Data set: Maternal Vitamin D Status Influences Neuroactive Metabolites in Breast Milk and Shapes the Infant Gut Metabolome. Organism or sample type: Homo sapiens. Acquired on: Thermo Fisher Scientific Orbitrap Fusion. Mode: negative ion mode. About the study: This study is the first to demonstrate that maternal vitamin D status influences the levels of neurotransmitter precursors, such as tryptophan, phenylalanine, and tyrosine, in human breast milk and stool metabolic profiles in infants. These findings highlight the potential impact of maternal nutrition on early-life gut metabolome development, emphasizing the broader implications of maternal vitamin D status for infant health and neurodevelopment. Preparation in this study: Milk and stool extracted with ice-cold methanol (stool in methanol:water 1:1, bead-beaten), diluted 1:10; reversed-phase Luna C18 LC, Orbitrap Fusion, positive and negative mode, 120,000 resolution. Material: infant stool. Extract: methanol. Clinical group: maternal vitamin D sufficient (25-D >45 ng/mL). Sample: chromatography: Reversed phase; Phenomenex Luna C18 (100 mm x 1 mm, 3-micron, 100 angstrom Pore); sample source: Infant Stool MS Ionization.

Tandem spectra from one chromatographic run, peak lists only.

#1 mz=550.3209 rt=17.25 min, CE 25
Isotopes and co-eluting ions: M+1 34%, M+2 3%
120.012=731,202.079=999,202.101=96,429.302=95,430.305=73,550.322=124

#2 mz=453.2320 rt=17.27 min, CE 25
202.079=212,407.281=999,408.284=91

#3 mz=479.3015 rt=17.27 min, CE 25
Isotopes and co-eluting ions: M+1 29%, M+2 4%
202.079=999,202.101=100

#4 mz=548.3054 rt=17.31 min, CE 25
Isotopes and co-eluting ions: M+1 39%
120.012=156,202.043=52,202.079=999,202.101=98,202.108=55,548.305=71

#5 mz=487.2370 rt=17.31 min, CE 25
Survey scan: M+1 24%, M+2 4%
96.960=83,202.050=37,202.079=473,202.101=40,487.237=999

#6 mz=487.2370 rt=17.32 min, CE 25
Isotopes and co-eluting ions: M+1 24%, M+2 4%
96.960=140,202.079=999,202.101=114,202.108=42,202.114=46,487.238=761

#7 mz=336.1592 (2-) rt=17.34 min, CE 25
96.960=53,202.079=999,202.101=120,202.107=55,336.160=777,497.295=69

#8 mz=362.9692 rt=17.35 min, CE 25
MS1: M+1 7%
118.992=158,168.989=571,202.079=999,202.101=116,202.107=63,318.980=661,319.983=41

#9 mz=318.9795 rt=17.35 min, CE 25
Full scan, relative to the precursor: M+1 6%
118.992=374,168.989=999,202.044=44,202.079=745,202.101=86,202.107=47,318.980=819

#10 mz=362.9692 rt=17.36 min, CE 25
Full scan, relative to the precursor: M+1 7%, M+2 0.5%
118.992=130,168.989=401,202.079=999,202.101=111,202.107=57,318.980=369

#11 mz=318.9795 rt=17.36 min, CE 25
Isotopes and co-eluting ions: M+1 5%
118.992=352,168.989=848,169.993=41,202.079=999,202.101=106,202.108=60,318.980=614

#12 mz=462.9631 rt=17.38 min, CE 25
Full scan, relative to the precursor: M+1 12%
202.050=58,202.079=999,202.101=83,202.108=42

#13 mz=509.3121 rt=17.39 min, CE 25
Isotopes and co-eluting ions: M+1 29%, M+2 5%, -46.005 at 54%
202.050=72,202.079=999,202.101=95,202.108=42,463.308=117

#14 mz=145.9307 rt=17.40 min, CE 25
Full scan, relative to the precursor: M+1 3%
60.976=460,80.995=533,83.050=844,98.098=475,101.060=999,102.056=474,107.896=536,134.900=489

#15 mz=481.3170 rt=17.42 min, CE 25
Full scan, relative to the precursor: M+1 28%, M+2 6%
89.024=70,202.079=999,202.101=101,202.108=55

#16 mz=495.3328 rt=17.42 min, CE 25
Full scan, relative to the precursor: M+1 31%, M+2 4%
202.079=999,202.101=109,202.107=49

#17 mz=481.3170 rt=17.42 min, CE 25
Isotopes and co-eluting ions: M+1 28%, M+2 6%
89.024=59,202.079=999,202.101=101,202.108=45,202.888=50,481.317=329

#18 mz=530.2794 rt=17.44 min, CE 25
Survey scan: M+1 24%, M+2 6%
202.043=41,202.079=999,202.101=105,202.108=52,530.280=284

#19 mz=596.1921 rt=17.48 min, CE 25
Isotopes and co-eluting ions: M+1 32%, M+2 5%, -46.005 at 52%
145.931=60,202.050=78,202.079=999,202.101=101,504.183=57,550.189=109,596.194=196

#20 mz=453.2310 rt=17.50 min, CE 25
202.079=111,405.265=69,406.268=999,407.272=235,453.232=60

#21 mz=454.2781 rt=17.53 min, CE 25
96.960=93,202.079=999,202.101=133,202.107=64,406.268=92,407.273=734,408.280=223

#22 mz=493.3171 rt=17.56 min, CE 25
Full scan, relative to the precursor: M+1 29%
202.079=999,202.101=100,202.107=48,493.318=56

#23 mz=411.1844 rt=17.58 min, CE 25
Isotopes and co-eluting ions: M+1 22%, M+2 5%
96.960=67,202.050=84,202.079=999,202.101=103,411.185=250

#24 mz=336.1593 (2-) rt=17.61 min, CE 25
96.960=54,202.079=999,202.096=133,202.101=97,202.107=55,336.160=769,479.284=43,497.294=65

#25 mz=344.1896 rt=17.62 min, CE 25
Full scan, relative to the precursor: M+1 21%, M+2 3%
120.012=294,202.079=999,202.101=89

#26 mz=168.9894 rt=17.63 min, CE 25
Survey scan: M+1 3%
53.228=31,93.012=33,95.759=31,96.188=34,100.476=29,106.262=28,118.127=33,145.764=31,168.989=999

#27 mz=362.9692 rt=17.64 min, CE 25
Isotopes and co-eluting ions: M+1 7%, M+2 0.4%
118.992=161,168.989=531,202.079=999,202.101=108,202.107=43,318.980=417

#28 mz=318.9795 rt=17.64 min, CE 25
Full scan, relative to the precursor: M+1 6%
118.992=411,168.989=999,202.079=681,202.101=78,318.980=783

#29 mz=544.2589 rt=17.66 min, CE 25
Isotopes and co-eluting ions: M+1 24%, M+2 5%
202.050=67,202.079=999,202.101=83,202.107=44

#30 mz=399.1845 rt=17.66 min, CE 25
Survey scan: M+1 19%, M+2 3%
202.050=94,202.079=999,202.101=101,399.185=168
